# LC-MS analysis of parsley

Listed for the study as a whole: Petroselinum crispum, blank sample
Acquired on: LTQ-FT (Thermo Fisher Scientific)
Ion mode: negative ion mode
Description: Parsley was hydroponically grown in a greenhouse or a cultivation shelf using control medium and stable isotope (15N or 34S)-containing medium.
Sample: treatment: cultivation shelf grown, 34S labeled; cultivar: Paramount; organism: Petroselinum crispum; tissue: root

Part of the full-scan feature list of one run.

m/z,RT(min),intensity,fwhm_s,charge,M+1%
1060.494,11.31,2.7e4,20,-,-
690.664,11.31,2.6e4,9,-,-
640.690,11.31,2.4e4,11,-,-
1112.471,11.31,2.3e4,9,-,-
1110.473,11.31,2.3e4,11,-,-
620.762,11.31,2.3e4,9,-,-
792.638,11.31,2.2e4,9,-,-
536.800,11.31,2.2e4,6,-,-
722.695,11.31,2.0e4,6,-,-
606.746,11.31,2.0e4,11,-,-
520.972,11.31,1.9e4,42,-,-
325.147,11.31,1.7e4,19,-,-
538.756,11.31,1.5e4,13,-,-
400.825,11.35,6.7e4,13,-,-
602.736,11.35,6.6e4,13,-,-
1124.129,11.35,6.1e4,35,-,-
518.774,11.35,6.0e4,13,-,-
620.719,11.35,5.6e4,11,-,-
264.892,11.35,5.5e4,9,-,-
820.631,11.35,5.4e4,9,-,-
614.171,11.35,5.3e4,15,-,-
1127.657,11.35,5.2e4,35,-,-
536.758,11.35,5.0e4,11,-,-
690.941,11.35,4.6e4,27,-,-
1122.373,11.35,4.4e4,46,-,-
673.224,11.35,4.3e4,42,-,-
570.746,11.35,4.3e4,11,-,-
1026.510,11.35,4.3e4,11,-,-
638.693,11.35,4.2e4,11,-,-
704.680,11.35,4.2e4,11,-,-
846.084,11.35,4.2e4,44,-,-
552.755,11.35,4.0e4,42,-,-
1125.890,11.35,3.8e4,37,-,-
310.898,11.35,3.7e4,15,-,-
615.801,11.35,3.5e4,46,-,-
434.813,11.35,3.4e4,11,-,-
776.622,11.35,3.3e4,11,-,-
738.667,11.35,3.3e4,11,-,-
826.597,11.35,3.2e4,11,-,-
756.652,11.35,2.8e4,9,-,-
